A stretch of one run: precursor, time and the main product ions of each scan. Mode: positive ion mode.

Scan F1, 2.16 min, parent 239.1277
strong (>30%): 93.0671 105.0724 135.1166 141.0923 151.0986 163.0761 183.1045 193.1210 195.8796 197.0304 205.0833 205.1232 222.1558 224.9825 233.0994 239.1260

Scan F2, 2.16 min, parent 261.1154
strong (>30%): 95.0452 99.1133 120.0777 127.1095 139.0383 139.0688 153.0894 155.0759 167.1067 171.1344 195.1013 212.1233 225.1138 225.1436 237.0648 243.1175 245.0711 245.1351

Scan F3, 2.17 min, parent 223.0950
strong (>30%): 165.0571 169.0448 182.9916 205.1061 223.0975
medium (5-30%): 163.0456 170.0595 187.9895

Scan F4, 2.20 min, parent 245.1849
strong (>30%): 86.0952 93.0672 173.0748 183.0723 199.1345 205.0094 208.1438 211.1026 211.1304 211.1632 227.1287 245.1871
medium (5-30%): 87.0999 142.8641 153.0870 191.1152 207.1440 209.1114

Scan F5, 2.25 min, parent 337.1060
strong (>30%): 337.1017
medium (5-30%): 120.0799 136.0796 137.0623 143.1185 176.0454 177.1100 189.0103 193.1266 195.1014 201.1227 223.0901 238.1190 240.1109 270.1491 274.1040 275.0065 319.0394

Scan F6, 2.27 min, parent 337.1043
strong (>30%): 101.1083 115.1026 126.0560 178.0557 180.0801 197.1141 218.8878 225.0959 226.9159 233.1298 234.0808 240.1356 242.9998 249.0959 261.0745 274.0118 289.9773 295.2208

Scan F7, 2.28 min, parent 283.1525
strong (>30%): 92.0554 101.0943 143.0804 218.1062 265.1406 265.1665 266.2521 267.1286 283.1533
medium (5-30%): 167.0681 169.1172 225.1466 235.0978 238.2386 249.1492 250.1135 266.0348 280.1567

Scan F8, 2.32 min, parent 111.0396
strong (>30%): 79.0199 87.0053 88.0232 96.0109 97.0245 99.0117 100.0337
medium (5-30%): 98.8561

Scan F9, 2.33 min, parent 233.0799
strong (>30%): 106.0548 129.0556 137.0972 141.0899 161.0943 168.0975 178.0477 197.1225 217.1060 218.1149 233.0765
medium (5-30%): 138.0976 151.0693 155.1105 185.0870 214.1694

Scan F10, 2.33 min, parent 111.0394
strong (>30%): 87.0053 88.0218 88.0356 92.1050 96.0070 96.8856 97.0128 104.9583

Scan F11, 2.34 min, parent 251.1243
strong (>30%): 119.0821 136.0657 173.9677 175.1102 175.9741 189.0540 217.1071 223.0188 234.1538 251.1279
medium (5-30%): 174.9708 215.1452

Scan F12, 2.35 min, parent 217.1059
strong (>30%): 95.0491 98.9728 109.0981 129.0556 152.0752 161.0591 165.0852 169.1223 173.0800 179.0704 181.0818 182.0862 183.1030 189.1087 199.0951 200.1062 217.1057
medium (5-30%): 145.1111

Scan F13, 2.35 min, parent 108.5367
strong (>30%): 87.0084 89.5060 98.0179 98.5131
medium (5-30%): 98.7099

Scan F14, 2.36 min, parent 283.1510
strong (>30%): 114.1002 121.0250 136.0401 167.0886 171.1110 219.1054 219.1496 239.1476 248.2462 267.1155 283.1499
medium (5-30%): 115.0023 119.0842 135.1142 237.2147 239.0892 246.1490 267.1577

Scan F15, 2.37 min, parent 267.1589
strong (>30%): 105.0744 134.0234 135.1119 143.0875 157.0875 159.0796 167.1040 195.0513 209.1170 211.0389 223.0900 228.0342 231.1246 231.1629 247.7672 249.1096 250.1165 251.1771

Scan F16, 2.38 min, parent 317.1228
strong (>30%): 194.0552 197.0788 209.0803 227.0919 263.0967 281.0999
medium (5-30%): 99.0856 149.0601 154.0674 155.1031 167.0733 194.0632 195.0755 211.0662 217.1237 233.0872 250.0820 257.0779

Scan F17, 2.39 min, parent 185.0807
strong (>30%): 105.0336 111.8478 121.0994 123.1160 125.9868 141.0002 141.0897 144.0236 144.1119 149.0578 153.0771 155.0684 157.0726 162.0520 168.1130 177.9787 180.9989 185.0785

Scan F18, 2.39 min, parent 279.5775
strong (>30%): 105.0719 110.9707 120.0807 126.0582 151.0824 165.0929 166.1290 169.0835 201.0240 233.1267 235.0550 239.0879 245.0773 253.0648 259.0643 260.0988 260.1500 263.1503

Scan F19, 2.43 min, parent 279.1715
strong (>30%): 99.0480 107.0295 120.0798 121.0906 129.0985 139.1110 149.0190 167.0630 186.0592 207.1353 233.0964 258.0798 279.1722
medium (5-30%): 205.0862 209.9890 220.9810 225.0631 233.1344

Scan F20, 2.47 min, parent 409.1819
strong (>30%): 121.9957 129.1052 177.0331 183.7856 184.0687 237.1045 253.0995 262.1772 268.0781 276.1581 281.0924 292.1274 292.1749 348.1892 350.9769 373.9589 374.4435 409.1877

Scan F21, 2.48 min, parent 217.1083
strong (>30%): 173.0041 173.0791 183.0941 217.1052
medium (5-30%): 128.9472 139.0711 147.0742 151.9330 155.0684 165.1209 177.0834 181.0845 194.9486 198.0837 199.0922

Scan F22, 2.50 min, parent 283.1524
strong (>30%): 283.1520
medium (5-30%): 111.1194 113.0980 119.0856 125.1025 132.1041 135.0819 140.0787 153.1238 161.0262 194.0531 197.0471 207.1210 234.1415 249.0487 251.0763 265.1334 270.0705

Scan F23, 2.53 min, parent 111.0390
strong (>30%): 87.0053 96.0079 97.0284 99.0123 100.0337 105.0254 108.0168
medium (5-30%): 108.0664

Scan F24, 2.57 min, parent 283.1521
strong (>30%): 265.1450 283.1515
medium (5-30%): 99.0796 113.0578 133.1022 135.0796 142.0929 158.9992 163.1446 167.0681 178.0530 187.1155 209.0768 259.0259 259.8264 265.0920 265.2571 267.1609

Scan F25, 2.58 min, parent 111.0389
strong (>30%): 87.0072 88.0229 97.0292 99.0143 100.0357
medium (5-30%): 99.8767

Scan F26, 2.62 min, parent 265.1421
strong (>30%): 161.0942 173.0990 186.0970 209.1131 213.0913 222.0519 225.0688 230.0740 265.1426
medium (5-30%): 121.0993 159.1121 190.0994 223.0988 231.1279 246.1613 247.1385 249.1082 249.1461

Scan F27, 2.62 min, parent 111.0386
strong (>30%): 83.0478 88.0206 97.0284 99.0123 99.8985

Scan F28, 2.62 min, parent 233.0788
strong (>30%): 113.0937 129.0532 135.0448 143.1064 154.0550 173.0806 199.1314 215.0575 215.1462 217.1073 231.1003 233.0802
medium (5-30%): 155.0674 160.1268 161.0993 179.1022 186.1784 193.1181

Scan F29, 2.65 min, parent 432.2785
strong (>30%): 133.0850 415.2599 416.2562
medium (5-30%): 89.0637 141.0567 150.0715 177.1177 185.0788 217.0621 222.0519 231.1185 239.1537 267.1642 315.1098 321.1624 324.6668 426.1829 432.2800

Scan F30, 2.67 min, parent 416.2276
strong (>30%): 202.1095 216.1218 416.2271
medium (5-30%): 109.1022 156.0577 158.0807 193.0933 219.1025 238.1403 241.1377 249.0989 265.1470 271.0908 299.6847 300.1701 307.0981 341.2209 373.1844

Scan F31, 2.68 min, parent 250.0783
strong (>30%): 95.0859 167.0989 175.1008 187.1481 191.9486 204.0795 207.1353 250.0780
medium (5-30%): 157.0875 168.1052 173.0956 187.0448 189.1059 213.1117 215.1188 220.1130 233.0993 241.1099

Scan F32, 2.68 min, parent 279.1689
strong (>30%): 86.0954 97.1009 120.0797 127.0422 133.1113 167.0321 171.1235 191.0820 197.0777 215.0926 225.1450 233.0720 235.1586 243.1670 260.1533 261.1707 267.1707 279.1708

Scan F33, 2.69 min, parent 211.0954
strong (>30%): 93.0710 95.0840 111.0817 125.9869 129.0895 133.0816 149.0588 150.0595 150.1398 153.0870 157.1050 171.0617 188.0631 193.0879 195.1264 204.9980
medium (5-30%): 167.0759 183.1341

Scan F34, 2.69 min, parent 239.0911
strong (>30%): 239.0888
medium (5-30%): 99.0440 105.0357 111.0524 127.1140 142.0550 144.0952 161.0591 163.0757 167.1093 169.0474 179.0243 187.1156 195.1236 198.0978 221.1554 223.1347 224.1246

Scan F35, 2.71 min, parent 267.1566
strong (>30%): 85.0656 249.1100 267.1584
medium (5-30%): 129.0534 149.1307 167.1093 173.0565 175.1003 185.1358 187.0803 188.0898 189.1388 191.1014 193.1128 195.0959 203.1436 231.1230 250.1177

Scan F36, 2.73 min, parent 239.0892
strong (>30%): 97.1049 161.0591 162.9061 179.1124 189.0404 239.0884
medium (5-30%): 99.0401 120.0821 121.0316 123.0918 148.0910 161.1626 163.1066 183.1046 184.0959 191.0135 223.1318 226.1321

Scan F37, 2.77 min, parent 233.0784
strong (>30%): 97.0617 107.0850 143.1017 162.1356 171.0642 173.0878 199.0937 215.1247 217.1073 217.1413 218.1120 233.0803
medium (5-30%): 111.0422 131.0460 174.0831 198.8820 201.1227 216.1348

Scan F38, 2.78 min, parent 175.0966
strong (>30%): 89.0570 111.0787 113.0979 128.9448 129.0193 131.0755 132.0309 140.0763 152.1781 157.0845 157.1074 170.0645 175.0993

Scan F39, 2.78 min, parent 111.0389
strong (>30%): 88.0225 97.0264 99.0123 100.0277 106.0322

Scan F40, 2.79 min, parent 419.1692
strong (>30%): 79.0517 159.1197 165.0570 165.0902 167.1066 182.0890 190.0748 195.1540 205.1173 211.1919 213.0275 232.0821 235.0914 249.1114 261.0678 330.1100 367.1511 393.9322

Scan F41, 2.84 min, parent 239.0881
strong (>30%): 99.0440 169.0440 239.0913
medium (5-30%): 99.0776 115.0407 122.0485 122.1078 127.0355 151.0766 151.1451 163.0736 177.1178 185.0951 198.0194 208.0691 221.1149 223.0663 223.1419

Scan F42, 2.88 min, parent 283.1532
strong (>30%): 97.9942 99.0460 107.0891 121.0643 166.1187 167.0398 177.1230 180.0773 267.1470 267.1676 283.1560
medium (5-30%): 123.0399 127.0422 142.0928 155.1093 191.0380 229.1342 247.1449

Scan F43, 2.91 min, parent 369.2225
strong (>30%): 125.0558 133.0999 179.1103 181.0818 202.9593 209.0739 217.0651 218.1253 222.1024 223.0040 228.9868 267.1610 312.0509 322.9106 346.1521 350.2399 367.2126 369.2241

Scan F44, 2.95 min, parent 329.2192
strong (>30%): 99.0776 151.0381 151.0765 183.1420 197.0777 205.1287 209.1074 211.0734 212.0826 225.0938 237.0891 239.1136 241.0882 287.1229 293.2075 310.0992 311.1275 329.2209

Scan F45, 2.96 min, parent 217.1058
strong (>30%): 89.0607 159.1046 173.1167 174.0856 183.1393 199.0921 217.1074
medium (5-30%): 109.1042 123.1137 141.0898 141.1795 155.0732 155.1054 174.9601 201.1140

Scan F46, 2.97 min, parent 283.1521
strong (>30%): 93.0690 129.0893 135.1188 139.0734 155.0633 163.9733 165.0851 181.0513 182.0487 191.0022 202.1019 211.1023 225.1120 231.1366 254.0839 260.8301 265.1824 283.1546

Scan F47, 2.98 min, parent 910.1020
strong (>30%): 165.0468 167.0757 175.0732 240.0983 240.1230 245.1269 259.1153 261.0934 357.2013 415.1741 426.2115 527.1641 698.2779 798.3706 823.0715 904.1064 905.1169 910.1078

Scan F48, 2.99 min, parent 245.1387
strong (>30%): 227.1293 245.1402
medium (5-30%): 95.0878 97.1063 97.8664 98.9728 99.0460 124.9736 125.0974 135.0796 141.0942 152.0678 172.1345 189.1099 203.1009 205.0092 211.1346 228.1423

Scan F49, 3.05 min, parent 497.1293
strong (>30%): 181.0489 267.1564
medium (5-30%): 137.0647 150.0717 151.0361 159.0797 182.0538 198.2125 212.1407 223.0753 238.1159 251.1237 255.0833 277.0873 329.6616 353.2526 454.5555 459.2339

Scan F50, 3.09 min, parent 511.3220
strong (>30%): 267.1564
medium (5-30%): 143.8470 151.0433 178.1325 181.0496 181.0898 201.0211 219.1004 268.1604 273.1075 285.1289 297.1366 305.1502 320.1408 322.9784 449.2137 478.0652 485.9079

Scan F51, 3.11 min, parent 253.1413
strong (>30%): 253.1423
medium (5-30%): 103.9829 107.0871 119.1038 141.0568 161.0944 167.1144 171.1188 173.0931 181.1273 199.0979 207.0581 217.1560 220.1691 235.1404 249.0645
weak (<5%): 235.0307

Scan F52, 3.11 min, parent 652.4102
strong (>30%): 101.0224 118.0798 133.0866 188.0685 209.1056 225.0136 247.1450 267.1513 307.8999 353.1292 353.6711 371.2039 373.1292 393.1866 394.1942 441.9209 561.9152 652.4056

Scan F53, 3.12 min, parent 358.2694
strong (>30%): 89.0635 111.0859 116.0708 140.0505 157.1025 163.0750 189.1086 198.1453 199.1812 210.1129 225.1078 261.0411 264.1510 278.0743 288.1082 307.1900 339.2300 356.2125

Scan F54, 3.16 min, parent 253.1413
strong (>30%): 253.1414
medium (5-30%): 108.0892 149.0942 157.1025 161.0919 188.1476 189.0994 191.8275 192.2187 192.8725 193.1266 202.0541 211.0996 213.0363 225.1287 234.1508 236.0070

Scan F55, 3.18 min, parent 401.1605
strong (>30%): 167.0694 204.0824 211.0917 229.0880 331.1177 383.1489 384.1697
medium (5-30%): 89.0579 109.0670 190.0996 217.0854 263.0858 276.0723 330.1086 351.1148 353.0583 368.1227 393.2042

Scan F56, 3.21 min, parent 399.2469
strong (>30%): 211.0945 212.0956 383.1494
medium (5-30%): 89.0582 175.0470 177.1116 211.1317 288.1318 293.8390 300.1425 306.1651 337.1059 351.2525 361.1917 367.2045 383.1571 383.1729 384.2443

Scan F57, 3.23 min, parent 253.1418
strong (>30%): 151.0033 151.1426 152.0434 163.1141 177.0596 181.0872 199.0362 207.0266 207.1010 232.1443 237.2240 245.0742 253.1455
medium (5-30%): 151.0815

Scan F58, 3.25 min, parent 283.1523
strong (>30%): 283.1546
medium (5-30%): 89.0570 147.0742 186.1324 187.0802 191.1068 192.1139 205.0890 231.0793 237.1566 249.1456 249.1837 250.0977 261.0405 261.1836 267.1188 267.1545 279.0597

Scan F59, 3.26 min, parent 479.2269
strong (>30%): 107.0498 112.1191 115.1132 133.0648 149.0626 173.1270 183.1125 187.1104 225.1013 235.1282 281.1551 282.1580 283.1559 288.1352 297.1896 306.1606 339.0945 373.1329

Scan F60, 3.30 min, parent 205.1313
strong (>30%): 144.0642 187.1346 205.1335
medium (5-30%): 107.0809 151.8400 160.1672 178.0637 178.1193 189.1142 195.0736 196.1329

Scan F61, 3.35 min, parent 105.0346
strong (>30%): 85.8374 95.0472 105.0338
medium (5-30%): 91.0530 93.4339

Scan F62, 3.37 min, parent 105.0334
strong (>30%): 105.0327
medium (5-30%): 95.0492

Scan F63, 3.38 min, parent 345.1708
strong (>30%): 100.0398 101.0624 107.0872 120.0800 137.0592 161.0992 163.0777 171.1034 233.0739 257.1132 273.0815 295.1390 296.1380 311.1908 327.1575 329.1928 330.2070 343.2367

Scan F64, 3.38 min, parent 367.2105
strong (>30%): 365.2031 367.2094
medium (5-30%): 123.0818 158.1859 165.0879 194.1115 229.1315 257.1292 267.1548 287.1409 297.1541 301.1736 303.2349 309.1747 333.2158 347.1851 349.2018 351.2194

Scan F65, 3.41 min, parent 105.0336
strong (>30%): 105.0350
medium (5-30%): 92.9693

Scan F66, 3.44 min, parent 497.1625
strong (>30%): 112.0855 137.0608 151.0394 152.0414 159.0620 169.0522 177.1082 227.1345 230.0710 250.1605 266.1547 269.1924 279.1128 300.1667 313.0907 397.7134 478.5304 481.3918

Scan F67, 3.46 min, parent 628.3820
strong (>30%): 89.0578 133.0838 143.1208 176.9062 231.1609 290.1160 316.1801 346.1483 412.7314 467.2819 493.2712 525.2901 565.2941 609.3019 612.3629 612.9911 619.8610 626.0538

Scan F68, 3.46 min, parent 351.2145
strong (>30%): 351.2141
medium (5-30%): 101.0583 120.0777 125.0580 130.0443 140.0669 151.1108 153.0943 162.0596 165.0877 235.1007 239.1507 240.1324 327.1360 333.3061 349.1787 349.1936 349.2034

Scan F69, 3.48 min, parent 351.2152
strong (>30%): 351.2134
medium (5-30%): 176.1086 214.1287 227.1286 235.0880 243.1392 247.0513 264.0767 277.2263 285.1634 287.0699 299.1757 313.1933 315.1383 324.2195 333.1103 333.1430 349.2065

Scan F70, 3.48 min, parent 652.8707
strong (>30%): 87.0456 133.0885 154.0675 169.9403 223.0753 263.1310 283.1813 437.2383 560.3377 583.0858 589.0148 633.3760 641.8791 642.3726 644.3704 644.8670 649.9089 650.3954

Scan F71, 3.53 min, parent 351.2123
strong (>30%): 351.2127
medium (5-30%): 103.0606 105.0703 115.0365 138.1000 151.0987 152.0703 186.1406 189.1141 223.1079 235.0931 251.1331 253.1376 276.1054 291.2210 293.1307 299.2101 315.1948

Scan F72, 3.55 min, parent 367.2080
strong (>30%): 161.0969 181.0845 335.1525 365.1920 367.2070
medium (5-30%): 99.0420 154.0033 169.1249 211.0909 273.0681 273.1043 275.1252 295.1696 309.1989 312.1668 315.6643 351.1893 365.1429

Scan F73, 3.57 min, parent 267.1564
strong (>30%): 105.0703 120.0603 125.1025 141.1324 221.1081 241.0791 245.8965 267.1553
medium (5-30%): 112.0792 113.0557 123.0785 140.1375 155.1031 181.0497 193.0519 249.1115 249.1492 249.1774

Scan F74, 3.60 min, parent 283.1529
strong (>30%): 97.1029 107.0465 129.0918 133.0931 145.0992 147.1201 165.0878 179.1503 186.1189 190.0613 201.1340 227.1286 239.0986 247.1330
medium (5-30%): 221.0549 246.1554 248.1117 265.1493

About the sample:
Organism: Homo sapiens
Acquired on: maXis
Study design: Skin swabs from a single volunteer were collected at psoriasis lesions and at nearby healthy skin to compare skin metabolites. The design is a pilot observational comparison of lesional versus healthy skin, with blanks and empty swabs.
Material: skin swab
Extract: ethanol-water (1:1)
Method: C18 reverse phase, ESI positive, maXis
Clinical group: psoriasis
Title: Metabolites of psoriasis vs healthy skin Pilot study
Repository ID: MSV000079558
